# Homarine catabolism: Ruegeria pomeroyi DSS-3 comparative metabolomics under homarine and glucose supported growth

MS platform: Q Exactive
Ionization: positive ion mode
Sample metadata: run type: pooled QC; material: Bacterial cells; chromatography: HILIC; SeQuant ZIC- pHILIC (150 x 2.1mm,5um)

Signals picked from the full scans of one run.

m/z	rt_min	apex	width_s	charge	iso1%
446.2950	1.66	4.2e4	19	-	-
604.2449	1.66	3.3e4	8	-	-
350.1812	1.66	3.2e4	18	-	-
327.1051	1.66	2.6e4	7	-	-
133.0858	1.66	2.5e4	11	-	-
273.1484	1.66	2.4e4	9	-	-
564.3592	1.66	2.2e4	12	-	-
211.0967	1.68	7.2e4	15	-	-
149.0598	1.68	6.9e4	13	-	-
340.1604	1.68	6.7e4	17	-	-
222.1337	1.68	6.2e4	10	-	-
107.0707	1.68	4.6e4	20	-	-
428.2125	1.68	4.1e4	16	-	-
191.1279	1.68	4.0e4	18	-	-
208.1544	1.68	2.1e4	10	-	-
130.1229	1.68	1.9e4	8	-	-
282.1911	1.69	6.0e4	16	-	-
416.2488	1.69	5.0e4	10	-	-
372.2228	1.69	3.9e4	12	-	-
372.2591	1.69	3.3e4	17	-	-
237.1333	1.69	3.2e4	8	-	-
182.1541	1.69	2.8e4	15	-	-
317.1231	1.69	2.8e4	6	-	-
177.1123	1.69	2.7e4	7	-	-
150.0914	1.69	2.4e4	41	-	-
357.1157	1.69	2.4e4	7	-	-
330.2066	1.69	1.9e4	8	-	-
200.1646	1.71	9.8e4	14	-	-
123.1171	1.71	4.8e4	20	-	-
169.1224	1.71	4.0e4	23	-	-
402.2695	1.71	3.6e4	12	-	-
162.1045	1.71	2.5e4	6	-	-
133.1014	1.71	2.3e4	10	-	-
214.1437	1.71	2.3e4	30	-	-
165.0911	1.71	2.3e4	7	-	-
269.0995	1.71	2.2e4	7	-	-
408.1875	1.71	2.1e4	7	-	-
183.1017	1.72	6.2e4	12	-	-
282.1548	1.72	5.3e4	14	-	-
280.1391	1.72	4.3e4	11	-	-
149.1173	1.72	4.3e4	10	-	-
229.1992	1.72	3.6e4	37	-	-
73.0655	1.72	3.4e4	14	-	-
214.1803	1.72	3.4e4	20	-	-
326.1809	1.72	3.2e4	24	-	-
225.1962	1.72	3.2e4	19	-	-
298.1861	1.72	2.5e4	9	-	-
171.1017	1.72	2.4e4	7	-	-
182.1177	1.72	2.4e4	40	-	-
477.3103	1.72	2.2e4	11	-	-
356.1555	1.72	2.2e4	4	-	-
179.1067	1.72	1.9e4	14	-	-
109.1016	1.74	7.6e4	14	-	-
358.2436	1.74	3.9e4	10	-	-
107.0859	1.74	3.8e4	29	-	-
433.2837	1.74	3.0e4	13	-	-
152.1070	1.74	2.8e4	37	-	-
260.1857	1.74	2.5e4	14	-	-
383.1036	1.75	7.4e4	7	-	-
155.1067	1.75	4.2e4	18	-	-
184.0605	1.75	3.1e4	7	-	-
310.1497	1.75	2.8e4	15	-	-
224.1644	1.75	2.5e4	36	-	-
306.1810	1.75	2.0e4	37	-	-
816.4228	1.75	2.0e4	7	-	-
252.1442	1.75	1.9e4	9	-	-
391.9603	1.75	1.8e4	6	-	-
261.1332	1.75	1.7e4	6	-	-
302.1961	1.77	9.1e4	8	-	-
198.1853	1.77	7.7e4	24	-	-
216.1959	1.77	6.8e4	14	-	-
268.1755	1.77	5.8e4	17	-	-
328.1966	1.77	5.6e4	9	-	-
354.1761	1.77	4.9e4	25	-	-
154.1227	1.77	3.7e4	21	-	-
196.1181	1.77	3.3e4	6	-	-
180.1020	1.77	3.3e4	40	-	-
194.1541	1.77	3.0e4	15	-	-
218.1387	1.77	2.8e4	17	-	-
179.0637	1.77	2.2e4	18	-	-
105.0700	1.77	2.1e4	13	-	-
124.1123	1.77	1.8e4	13	-	-
210.1701	1.79	5.5e4	10	-	-
148.1121	1.79	4.4e4	44	-	-
212.1646	1.79	4.0e4	12	-	-
140.1070	1.79	3.8e4	19	-	-
394.1709	1.79	3.1e4	12	-	-
168.1384	1.79	2.4e4	24	-	-
200.1280	1.79	2.0e4	16	-	-
246.1699	1.79	1.6e4	6	-	-
95.0860	1.80	4.7e4	50	-	-
222.1125	1.80	1.8e4	10	-	-
219.0570	1.82	7.9e4	9	-	-
186.1489	1.82	4.7e4	18	-	-
117.0549	1.82	3.0e4	12	-	-
117.0913	1.82	2.3e4	6	-	-
162.0914	1.82	2.0e4	14	-	-
394.2436	1.82	1.5e4	7	-	-
105.0450	1.83	5.5e4	12	-	-
135.1017	1.83	4.9e4	9	-	-
